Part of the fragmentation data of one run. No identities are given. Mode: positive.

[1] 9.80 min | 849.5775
87.043(39)
115.074(50)
117.092(36)
124.091(34)
157.122(44)
158.126(43)
175.133(48)
195.153(41)
230.127(29)
233.151(29)
235.164(31)
274.223(29)
337.107(37)
371.243(39)
554.889(34)
596.454(30)
623.434(29)
679.538(60)
765.530(50)
797.550(35)
805.522(44)
807.997(54)
826.572(96)
827.058(59)
845.073(29)
845.573(59)
845.730(37)
846.080(45)
846.690(36)
847.092(217)
847.603(354)
847.701(39)
849.574(1000)

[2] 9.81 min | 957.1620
87.044(295)
99.078(166)
101.098(152)
117.091(236)
157.106(129)
157.121(115)
175.131(183)
233.174(176)
331.215(130)
331.229(133)
371.238(104)
389.252(108)
447.297(354)
448.295(109)
505.336(404)
563.381(366)
564.383(194)
621.413(377)
622.419(170)
679.460(366)
680.466(262)
737.503(430)
738.510(192)
795.550(398)
796.553(259)
853.588(193)
854.589(199)
911.633(207)
912.648(137)
936.651(233)
937.140(187)
937.639(106)
949.677(148)
954.695(159)
955.177(127)
957.164(1000)

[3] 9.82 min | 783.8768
81.032(117)
87.045(83)
117.088(55)
173.153(49)
187.034(76)
203.124(64)
233.170(64)
284.715(51)
291.219(82)
428.297(51)
447.311(76)
496.329(52)
525.343(122)
563.375(76)
661.448(49)
679.466(75)
737.504(48)
780.216(57)
780.513(88)
781.191(83)
781.394(53)
781.524(46)
781.590(134)
781.881(234)
782.216(325)
783.870(1000)

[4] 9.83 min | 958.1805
87.044(167)
99.081(75)
101.095(31)
115.075(44)
117.092(88)
175.134(63)
186.126(33)
203.130(36)
233.175(34)
389.254(52)
447.289(90)
505.335(107)
563.376(95)
621.416(124)
622.430(42)
679.460(104)
680.468(62)
737.500(123)
738.511(54)
795.545(115)
796.545(38)
853.587(79)
854.589(54)
911.637(67)
912.638(33)
913.645(30)
936.639(84)
937.145(77)
937.637(53)
950.173(50)
950.684(37)
954.666(52)
955.202(38)
955.711(93)
956.214(79)
958.183(1000)

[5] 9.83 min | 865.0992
82.034(39)
87.043(73)
99.082(64)
101.073(69)
117.094(63)
157.123(57)
195.146(47)
233.175(48)
257.207(54)
291.221(38)
349.239(38)
497.589(64)
545.367(46)
585.334(43)
614.402(38)
648.796(45)
693.635(71)
710.898(48)
763.096(55)
786.045(37)
811.693(43)
817.556(41)
860.220(48)
860.920(200)
861.262(273)
861.627(110)
861.725(58)
861.942(78)
862.083(73)
862.132(98)
862.406(39)
862.623(136)
862.807(72)
863.120(48)
863.343(42)
865.099(1000)

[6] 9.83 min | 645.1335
87.045(308)
99.080(608)
117.092(396)
157.123(328)
175.132(690)
186.125(920)
215.145(551)
233.174(462)
247.834(686)
267.174(471)
273.185(289)
302.209(355)
305.873(428)
325.217(465)
331.207(346)
364.250(273)
371.245(308)
380.252(647)
380.752(317)
389.254(868)
409.267(554)
438.293(558)
447.298(877)
467.306(562)
496.327(303)
505.334(873)
554.374(335)
563.373(562)
564.379(301)
621.419(1000)
622.426(278)

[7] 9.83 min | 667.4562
87.043(129)
117.092(135)
175.134(82)
185.115(138)
261.179(82)
264.270(78)
286.864(117)
306.206(89)
313.200(118)
325.196(97)
365.136(137)
387.243(80)
447.300(73)
540.351(93)
559.187(71)
648.120(86)
648.443(144)
648.781(91)
660.480(118)
664.557(71)
665.124(80)
665.449(137)
665.569(1000)
667.453(727)

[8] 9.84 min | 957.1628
81.031(214)
87.044(566)
99.084(114)
117.091(312)
175.131(203)
389.252(261)
390.248(105)
447.295(233)
503.321(135)
505.338(356)
506.340(135)
561.363(138)
563.377(439)
564.384(135)
619.399(116)
621.418(242)
677.442(118)
679.457(469)
680.464(215)
737.507(425)
738.508(119)
795.542(395)
796.552(127)
853.584(206)
911.630(131)
912.631(109)
936.632(323)
937.148(369)
937.653(301)
938.148(146)
954.686(127)
955.184(134)
957.168(1000)

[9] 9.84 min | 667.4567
87.045(73)
99.080(59)
108.080(58)
186.125(73)
233.171(56)
239.747(55)
265.268(59)
282.275(66)
302.210(58)
325.204(87)
365.137(92)
389.764(66)
439.283(55)
553.366(55)
647.769(100)
648.122(66)
648.459(82)
652.629(61)
660.461(105)
664.481(68)
664.763(55)
665.305(57)
665.376(81)
665.477(103)
665.574(845)
665.657(78)
667.455(1000)

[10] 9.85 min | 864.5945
81.029(66)
87.041(38)
101.073(68)
157.125(108)
177.120(39)
200.118(75)
238.162(41)
291.215(38)
365.135(42)
387.239(52)
506.340(43)
529.340(43)
561.356(42)
582.421(39)
593.265(46)
613.414(44)
692.631(84)
693.620(46)
717.460(49)
785.520(75)
806.605(39)
841.577(65)
860.254(130)
860.580(349)
860.723(47)
860.876(45)
860.926(287)
861.243(82)
861.601(206)
861.809(39)
861.941(49)
862.059(62)
862.123(91)
862.624(216)
862.707(50)
864.600(1000)

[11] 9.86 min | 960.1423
87.044(72)
99.082(19)
101.095(26)
117.091(42)
157.123(25)
215.151(17)
302.214(17)
331.209(19)
389.246(23)
429.283(24)
447.295(36)
505.334(45)
563.381(50)
621.422(49)
679.460(68)
680.467(27)
737.500(41)
738.507(30)
795.542(42)
796.560(21)
853.584(35)
911.627(30)
936.637(64)
937.141(73)
937.640(36)
949.680(18)
950.173(24)
955.704(24)
956.204(20)
956.714(19)
957.043(19)
957.164(245)
957.663(247)
958.186(493)
958.484(19)
960.144(1000)

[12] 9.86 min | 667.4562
87.043(78)
99.078(71)
175.135(85)
186.117(61)
235.156(60)
244.166(54)
247.846(66)
252.275(63)
264.271(127)
282.282(99)
311.293(58)
325.216(79)
365.137(197)
409.257(60)
438.286(59)
447.296(65)
563.368(65)
647.430(65)
648.122(124)
648.439(69)
648.794(66)
652.623(61)
665.481(94)
665.565(525)
665.790(53)
667.456(1000)

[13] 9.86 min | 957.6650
81.031(138)
87.044(349)
99.079(161)
101.095(105)
117.092(256)
157.120(116)
175.133(133)
233.180(146)
313.207(85)
331.210(84)
389.248(171)
417.247(87)
445.276(87)
447.291(329)
448.304(86)
505.338(244)
563.380(243)
621.420(375)
679.463(360)
680.463(261)
681.480(88)
737.495(315)
738.505(146)
795.541(392)
853.577(266)
854.581(247)
909.615(84)
911.638(107)
936.635(307)
937.143(303)
937.648(180)
938.142(100)
949.660(84)
955.174(92)
955.704(139)
957.664(1000)

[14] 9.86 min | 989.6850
117.092(53)
157.088(24)
175.133(23)
277.950(44)
316.201(22)
332.230(26)
337.096(36)
379.731(23)
496.308(28)
563.382(40)
621.419(40)
656.431(24)
679.459(25)
680.455(27)
697.533(27)
735.509(23)
737.499(32)
777.598(25)
790.598(28)
795.539(50)
819.361(25)
901.577(33)
960.676(79)
961.164(63)
962.193(29)
965.037(25)
969.637(33)
973.577(29)
985.707(23)
986.197(69)
986.639(23)
986.702(70)
987.188(120)
987.702(164)
987.790(64)
989.682(1000)

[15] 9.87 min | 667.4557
101.072(54)
117.091(93)
175.132(59)
264.267(61)
267.180(53)
302.209(53)
305.878(65)
325.206(41)
365.139(41)
389.261(35)
563.390(49)
635.623(36)
646.605(48)
648.105(35)
648.783(38)
652.632(59)
660.139(36)
664.446(42)
665.124(45)
665.471(101)
665.572(565)
665.695(40)
665.800(52)
667.458(1000)

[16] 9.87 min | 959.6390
81.031(20)
87.044(144)
99.083(22)
115.074(22)
117.091(42)
157.104(41)
175.133(38)
203.128(23)
233.175(38)
302.214(29)
415.233(20)
447.292(27)
505.335(42)
562.366(23)
563.371(51)
621.420(61)
679.460(63)
680.457(20)
707.449(20)
737.506(90)
738.494(49)
795.545(75)
796.537(32)
823.550(20)
853.585(43)
854.593(36)
911.622(33)
936.640(60)
937.136(66)
937.653(68)
938.658(25)
955.706(48)
957.168(202)
957.662(294)
958.004(34)
959.640(1000)

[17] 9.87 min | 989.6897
157.132(30)
189.118(23)
214.140(23)
255.159(22)
291.229(26)
337.104(67)
358.254(28)
445.259(26)
503.307(39)
619.402(25)
678.440(22)
679.465(41)
693.624(26)
714.494(23)
784.562(22)
837.600(22)
851.567(32)
853.589(40)
902.099(27)
902.616(22)
911.644(41)
938.311(25)
938.619(23)
960.141(50)
960.203(36)
960.669(55)
961.168(33)
963.148(28)
966.646(31)
971.050(28)
985.740(31)
986.206(92)
986.704(122)
987.200(114)
987.717(189)
989.692(1000)

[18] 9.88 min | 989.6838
81.030(27)
99.082(21)
101.069(26)
117.090(22)
123.055(20)
157.122(18)
175.134(21)
233.174(43)
322.221(17)
337.106(32)
338.108(21)
371.237(18)
621.430(23)
680.465(21)
737.516(20)
795.546(36)
796.549(29)
853.565(23)
911.612(18)
951.662(24)
959.650(30)
960.142(20)
960.631(44)
969.207(25)
978.691(35)
980.210(30)
985.236(29)
985.661(26)
985.715(27)
985.745(31)
986.206(68)
986.689(101)
987.212(170)
987.701(185)
988.143(28)
989.688(1000)

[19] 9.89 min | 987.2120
100.079(133)
157.126(225)
173.116(80)
175.134(248)
273.183(113)
313.194(117)
447.292(103)
506.338(97)
561.368(106)
563.377(221)
603.410(103)
621.408(152)
679.455(136)
735.484(101)
737.496(198)
748.634(87)
795.534(143)
796.538(94)
830.841(78)
853.568(129)
880.614(83)
885.603(80)
902.107(87)
909.627(106)
912.626(152)
913.623(145)
982.615(124)
983.650(168)
984.662(83)
987.212(1000)

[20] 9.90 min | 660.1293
101.098(204)
108.086(192)
115.079(287)
117.092(461)
175.131(429)
185.114(142)
186.123(713)
215.145(219)
244.168(172)
247.830(142)
264.270(225)
267.175(479)
273.191(195)
286.860(189)
305.860(148)
317.901(154)
331.729(154)
343.896(198)
407.244(148)
408.255(145)
409.268(186)
438.276(213)
447.305(320)
467.308(222)
496.845(195)
505.338(177)
553.363(180)
563.373(160)
621.404(166)
657.100(157)
657.440(793)
657.503(207)
657.769(1000)
658.109(586)
658.454(308)
658.526(189)

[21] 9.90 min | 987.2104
81.032(173)
117.091(139)
175.133(294)
233.180(103)
331.226(144)
337.105(101)
371.238(97)
447.298(247)
505.340(245)
561.364(139)
563.371(142)
601.038(88)
621.417(97)
693.665(90)
737.509(220)
738.515(92)
795.528(204)
796.556(90)
823.548(90)
835.601(92)
851.568(92)
853.563(124)
854.606(119)
902.094(184)
965.659(92)
966.321(88)
978.188(92)
983.135(108)
983.760(99)
984.213(119)
984.620(101)
984.715(88)
985.231(94)
985.390(92)
987.211(1000)

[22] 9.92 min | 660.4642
99.078(238)
115.076(223)
117.090(298)
137.108(194)
157.103(385)
175.135(204)
186.124(260)
248.164(241)
266.839(248)
267.178(251)
273.184(370)
302.211(219)
304.221(198)
380.247(404)
387.227(213)
389.253(445)
409.270(429)
438.280(235)
438.788(219)
447.288(241)
466.303(219)
487.335(194)
495.330(223)
496.326(364)
505.344(357)
525.355(188)
554.380(276)
563.374(411)
582.381(229)
619.387(185)
621.412(232)
657.445(561)
657.772(737)
658.105(1000)
658.459(439)
658.789(223)

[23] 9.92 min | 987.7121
87.043(112)
99.079(190)
117.093(204)
175.132(196)
233.177(190)
365.138(110)
445.285(90)
447.302(224)
448.311(88)
505.327(130)
563.378(234)
604.403(112)
621.424(172)
679.458(198)
680.464(170)
737.505(457)
738.500(156)
793.542(118)
795.532(112)
796.549(130)
835.589(110)
851.555(96)
853.595(176)
880.642(120)
911.642(212)
937.921(94)
960.661(92)
966.163(88)
984.710(204)
985.230(162)
985.755(160)
986.188(389)
987.714(1000)

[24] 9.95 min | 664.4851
81.031(538)
99.079(591)
117.090(868)
175.131(495)
186.121(786)
215.144(591)
244.166(1000)
247.831(723)
267.177(855)
273.187(924)
286.858(564)
302.210(601)
305.871(884)
306.204(617)
325.205(544)
380.244(897)
389.246(660)
409.271(756)
438.284(617)
447.296(703)
467.314(528)
496.333(957)
505.334(756)
563.377(954)
621.419(752)

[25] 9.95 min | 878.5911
87.044(60)
121.104(39)
157.124(77)
177.118(74)
196.105(41)
235.159(61)
257.086(40)
334.204(45)
360.264(44)
365.126(45)
366.127(52)
371.238(55)
566.406(60)
582.448(38)
612.430(44)
769.144(42)
821.901(73)
855.605(137)
856.085(55)
874.102(65)
874.610(140)
875.098(118)
875.631(65)
876.115(251)
876.328(44)
876.366(46)
876.615(332)
876.748(49)
876.976(39)
877.026(44)
878.596(1000)

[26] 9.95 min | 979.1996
87.043(172)
99.080(100)
101.093(136)
115.075(259)
117.090(583)
133.085(114)
157.103(137)
157.119(158)
175.131(201)
186.129(287)
233.173(174)
273.184(144)
302.206(220)
302.715(143)
313.198(118)
331.233(134)
360.247(129)
389.240(106)
445.271(100)
447.298(107)
447.809(100)
505.334(167)
563.399(127)
680.447(104)
737.507(229)
738.496(100)
795.554(153)
853.595(158)
911.615(143)
952.141(176)
969.674(204)
974.669(569)
975.161(1000)
975.671(940)
976.170(329)
976.682(176)

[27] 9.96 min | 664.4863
81.031(278)
87.044(328)
99.080(374)
101.096(295)
117.091(643)
157.122(300)
175.133(283)
186.125(657)
215.147(294)
233.174(440)
247.831(561)
267.178(1000)
302.208(280)
305.869(642)
306.211(354)
331.211(464)
371.238(288)
389.250(527)
409.267(478)
438.289(386)
438.793(260)
447.296(665)
467.311(485)
496.328(391)
505.336(521)
506.339(298)
563.378(527)
621.418(513)
622.424(272)

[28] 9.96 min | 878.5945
117.094(35)
157.121(77)
244.159(43)
322.225(35)
340.747(38)
374.254(46)
438.199(37)
468.314(49)
496.342(53)
508.004(53)
561.195(35)
593.410(38)
596.386(39)
627.117(35)
670.473(35)
700.492(35)
827.054(36)
827.219(34)
855.610(60)
856.094(133)
856.574(39)
857.095(34)
874.116(46)
874.576(118)
875.542(70)
875.597(53)
876.120(309)
876.555(61)
876.633(251)
876.694(120)
878.595(1000)

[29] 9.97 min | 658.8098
81.032(609)
87.045(239)
99.080(650)
101.097(248)
117.090(965)
157.107(434)
175.132(580)
186.126(431)
215.146(300)
233.174(743)
244.165(257)
247.830(1000)
267.180(466)
273.188(239)
302.207(411)
325.217(283)
331.221(312)
351.220(350)
371.240(350)
380.253(496)
380.746(262)
389.250(469)
400.259(257)
409.268(271)
429.287(306)
438.289(860)
438.792(411)
447.292(659)
467.311(353)
467.814(370)
496.328(510)
505.334(551)
525.351(271)
525.868(289)
563.373(405)
621.425(385)

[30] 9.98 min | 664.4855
81.031(522)
87.044(335)
99.080(586)
117.091(769)
157.120(327)
175.132(427)
186.124(665)
215.147(406)
233.174(726)
244.166(463)
247.831(557)
248.169(304)
267.177(445)
273.188(407)
305.874(416)
325.219(387)
351.227(304)
371.244(320)
380.249(351)
389.252(682)
409.268(637)
409.771(348)
438.290(588)
438.790(425)
447.293(964)
467.311(607)
496.334(384)
505.335(471)
563.378(524)
621.417(1000)
661.458(314)

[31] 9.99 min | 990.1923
81.032(6)
87.045(23)
99.081(12)
117.091(11)
203.131(5)
273.186(5)
387.237(8)
447.296(15)
505.337(12)
563.383(23)
621.418(32)
622.418(7)
679.461(14)
680.461(11)
735.497(10)
737.505(30)
738.518(8)
795.544(17)
796.545(6)
853.589(22)
854.585(7)
911.630(15)
912.646(6)
965.664(12)
966.170(6)
966.679(7)
969.669(8)
970.681(6)
985.737(6)
986.178(28)
986.688(40)
987.208(118)
987.715(161)
988.218(78)
988.665(180)
990.191(1000)

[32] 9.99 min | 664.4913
81.031(382)
87.045(756)
99.082(335)
117.091(964)
157.121(346)
175.133(415)
186.125(674)
247.832(543)
267.180(648)
273.184(403)
286.863(418)
313.197(409)
325.225(466)
380.247(442)
389.253(738)
409.269(523)
409.771(328)
429.283(334)
438.287(677)
447.292(1000)
467.309(665)
467.816(428)
496.835(335)
505.341(741)
525.350(444)
554.874(376)
563.380(648)
621.417(785)

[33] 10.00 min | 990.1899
87.043(13)
99.080(10)
117.092(16)
157.123(10)
175.134(12)
215.148(9)
389.253(11)
447.297(9)
505.338(7)
563.377(16)
621.415(26)
622.428(7)
679.464(20)
680.467(9)
737.500(19)
738.503(11)
795.547(19)
796.543(9)
853.588(11)
854.596(13)
911.629(13)
912.633(8)
965.658(8)
966.152(7)
966.669(7)
967.665(7)
969.663(7)
979.196(9)
986.186(44)
986.691(58)
987.077(8)
987.207(159)
987.713(168)
988.221(89)
988.669(208)
990.191(1000)

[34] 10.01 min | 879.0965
81.030(61)
99.080(95)
157.123(69)
162.137(43)
176.148(39)
235.162(74)
291.207(58)
365.132(44)
446.312(63)
466.388(41)
534.267(39)
563.425(43)
563.507(39)
621.412(40)
648.454(62)
701.149(41)
755.336(40)
815.551(72)
824.527(40)
855.597(133)
856.096(159)
856.604(100)
857.119(42)
874.654(65)
875.099(40)
875.620(47)
876.118(334)
876.533(49)
876.567(54)
876.624(175)
876.701(153)
877.121(205)
877.222(47)
877.322(44)
877.549(69)
879.103(1000)

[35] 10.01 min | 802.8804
87.041(255)
101.073(131)
117.094(286)
157.122(127)
164.916(120)
200.120(156)
203.131(414)
261.176(194)
338.114(138)
359.210(134)
381.277(124)
394.243(184)
430.285(152)
517.345(159)
651.938(141)
663.548(223)
771.533(230)
783.547(120)
784.227(148)
798.756(170)
798.872(131)
799.566(286)
799.625(202)
800.026(304)
800.533(481)
800.614(166)
800.886(449)
800.939(202)
801.226(474)
802.871(1000)

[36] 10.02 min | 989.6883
81.032(6)
87.045(15)
117.090(10)
157.125(6)
233.176(8)
313.200(6)
331.225(6)
389.258(11)
447.292(13)
505.339(10)
506.339(8)
563.377(16)
621.420(18)
677.450(6)
679.463(21)
680.466(8)
737.499(21)
738.517(7)
795.536(16)
796.555(7)
853.587(15)
911.643(6)
912.645(5)
965.658(11)
966.158(13)
966.665(9)
969.666(8)
979.206(6)
985.250(7)
985.730(13)
986.187(55)
986.693(55)
987.210(175)
987.714(158)
988.111(8)
989.688(1000)

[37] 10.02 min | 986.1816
87.044(646)
99.080(245)
117.091(478)
157.122(141)
313.198(189)
371.243(146)
389.259(245)
417.246(149)
445.278(132)
447.294(348)
505.335(339)
563.380(402)
621.420(656)
622.412(253)
679.459(694)
680.461(255)
737.503(688)
738.514(237)
793.542(150)
795.549(466)
796.547(185)
853.582(314)
854.598(176)
911.624(342)
965.663(343)
966.164(298)
966.661(233)
969.662(310)
982.648(151)
983.702(146)
983.736(146)
986.186(1000)

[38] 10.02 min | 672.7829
87.046(136)
117.090(164)
157.125(227)
247.049(170)
249.057(161)
312.236(148)
333.202(173)
337.101(212)
371.237(136)
384.971(146)
389.243(133)
621.401(151)
629.007(124)
668.466(260)
668.687(124)
668.796(679)
669.138(1000)
669.443(891)
669.511(176)
669.555(133)
669.784(127)
669.938(624)
670.458(485)
670.941(242)
672.792(309)

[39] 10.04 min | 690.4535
113.019(66)
175.139(89)
190.908(89)
255.152(83)
271.162(86)
293.173(95)
337.097(97)
411.420(76)
438.791(89)
641.530(109)
643.440(109)
666.768(129)
667.106(113)
667.455(805)
667.792(1000)
668.002(78)
668.125(740)
668.469(137)
668.785(109)
686.808(481)
687.128(374)
687.326(66)
687.452(203)
687.494(195)
687.531(151)
687.803(239)
688.406(70)
688.503(125)
688.591(68)

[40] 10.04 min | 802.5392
87.043(344)
167.115(95)
186.125(120)
200.119(142)
203.123(126)
332.914(89)
336.781(109)
337.098(140)
417.242(140)
474.964(80)
569.715(84)
603.396(93)
666.850(93)
667.570(98)
750.183(82)
783.875(157)
788.220(80)
798.906(126)
799.528(122)
799.601(255)
799.695(142)
799.900(122)
800.045(89)
800.434(80)
800.550(339)
800.882(428)
801.022(104)
802.541(1000)

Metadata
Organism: Homo sapiens
Instrument: maXis
Preparation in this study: Fecal extraction by standard SOP; Dionex UHPLC with Kinetex C18 column (50x2.1 mm), water/acetonitrile with 0.1% formic acid gradient, 13 min; Bruker maXis Impact HD qTOF, m/z 80-2000, data-dependent MS/MS.
Material: feces
Dataset: Danone fermentation study
